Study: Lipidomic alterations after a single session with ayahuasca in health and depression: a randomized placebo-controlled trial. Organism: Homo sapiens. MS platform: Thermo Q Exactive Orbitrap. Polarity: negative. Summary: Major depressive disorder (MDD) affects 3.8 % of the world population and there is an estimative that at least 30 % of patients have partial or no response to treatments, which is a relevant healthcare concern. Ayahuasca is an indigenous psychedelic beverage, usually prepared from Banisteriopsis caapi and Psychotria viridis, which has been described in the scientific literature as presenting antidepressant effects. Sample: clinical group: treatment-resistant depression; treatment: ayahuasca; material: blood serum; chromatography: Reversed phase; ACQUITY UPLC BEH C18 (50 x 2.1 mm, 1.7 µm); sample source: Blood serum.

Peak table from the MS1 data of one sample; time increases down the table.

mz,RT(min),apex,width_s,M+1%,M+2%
180.0667,12.64,1.8e5,5,-,-
422.3022,12.64,1.7e5,8,-,-
227.0927,12.65,3.8e5,109,-,-
267.1239,12.65,1.9e5,22,-,-
385.2235,12.65,1.9e5,12,-,-
297.1707,12.65,1.8e5,7,-,-
355.2128,12.65,1.7e5,7,-,-
447.2712,12.65,1.4e5,7,-,-
159.1027,12.67,2.6e5,79,-,-
317.1245,12.67,2.1e5,13,-,-
377.2184,12.67,2.0e5,9,-,-
275.1140,12.67,1.9e5,9,-,-
467.3125,12.68,3.1e5,6,-,-
341.3062,12.68,1.4e5,8,-,-
774.5445,12.69,2.8e5,40,-,-
478.2294,12.69,2.3e5,26,-,-
536.2713,12.69,2.0e5,24,-,-
323.0904,12.69,1.9e5,10,-,-
409.3322,12.69,1.8e5,5,-,-
220.9810,12.69,1.4e5,6,-,-
425.3272,12.70,2.7e5,13,-,-
369.1686,12.70,2.4e5,7,-,-
255.0878,12.70,2.3e5,38,-,-
381.2050,12.70,2.2e5,20,-,-
129.0306,12.70,1.9e5,17,-,-
687.5718,12.70,1.9e5,9,-,-
144.1111,12.70,1.7e5,11,-,-
126.0925,12.71,2.1e5,10,-,-
195.1028,12.71,2.1e5,12,-,-
150.0019,12.71,1.8e5,12,-,-
133.9918,12.73,3.4e5,108,-,-
101.0609,12.73,2.2e5,33,-,-
452.2140,12.73,2.2e5,20,-,-
347.2077,12.73,2.1e5,18,-,-
409.4050,12.73,1.7e5,9,-,-
455.2054,12.73,1.5e5,10,-,-
436.1826,12.74,2.4e5,37,-,-
379.1975,12.74,2.1e5,8,-,-
401.1816,12.74,1.9e5,20,-,-
439.2103,12.74,1.9e5,6,-,-
145.0870,12.75,2.3e5,16,-,-
381.1323,12.75,2.3e5,48,-,-
775.5479,12.75,2.3e5,9,-,-
494.2246,12.75,2.2e5,46,-,-
408.1512,12.75,1.9e5,7,-,-
283.2282,12.75,1.8e5,22,-,-
549.5253,12.75,1.5e5,5,-,-
311.1502,12.76,2.2e5,17,-,-
282.2523,12.76,2.0e5,6,-,-
475.2910,12.76,1.7e5,6,-,-
359.2442,12.76,1.5e5,19,-,-
387.1662,12.77,1.9e5,17,-,-
385.2235,12.77,1.3e5,5,-,-
438.1985,12.78,2.4e5,28,-,-
363.1219,12.78,2.0e5,12,-,-
343.0371,12.78,1.9e5,24,-,-
465.2267,12.78,1.7e5,9,-,-
343.2491,12.78,1.7e5,15,-,-
670.5735,12.78,1.6e5,11,-,-
410.1630,12.80,3.4e5,71,-,-
396.1464,12.80,3.1e5,49,-,-
392.1565,12.80,2.7e5,40,-,-
483.1737,12.80,2.0e5,15,-,-
337.1060,12.80,1.9e5,4,-,-
339.1213,12.80,1.8e5,4,-,-
407.1479,12.80,1.8e5,10,-,-
409.1637,12.81,4.3e5,77,-,-
424.1803,12.81,1.8e5,22,-,-
341.1605,12.81,1.8e5,13,-,-
415.2704,12.81,1.4e5,9,-,-
248.0801,12.82,5.5e5,45,25,-
321.1114,12.82,3.0e5,80,-,-
437.1952,12.82,2.4e5,26,-,-
182.9500,12.82,2.2e5,42,-,-
591.2794,12.82,1.8e5,7,-,-
371.2803,12.82,1.5e5,11,-,-
385.2598,12.82,1.4e5,4,-,-
126.9051,12.83,2.0e5,21,-,-
214.1087,12.83,1.6e5,6,-,-
156.9909,12.85,2.0e5,13,-,-
492.2451,12.85,1.8e5,5,-,-
421.1636,12.85,1.7e5,11,-,-
409.3324,12.85,1.7e5,4,-,-
293.1163,12.85,1.6e5,19,-,-
341.3062,12.85,1.6e5,6,-,-
465.9865,12.85,1.4e5,9,-,-
459.9707,12.85,1.2e5,7,-,-
353.1376,12.86,4.4e5,70,-,-
130.9922,12.86,2.1e5,9,-,-
279.1639,12.86,1.6e5,4,-,-
277.1294,12.86,1.4e5,11,-,-
365.1374,12.87,5.2e5,83,-,-
349.1423,12.87,3.3e5,51,-,-
260.9464,12.87,3.0e5,19,-,-
401.2545,12.87,1.7e5,16,-,-
220.9809,12.87,1.5e5,6,-,-
337.1424,12.88,2.9e5,53,-,-
334.9705,12.88,1.9e5,12,-,-
281.0368,12.88,1.4e5,6,-,-
211.0977,12.89,2.1e5,19,-,-
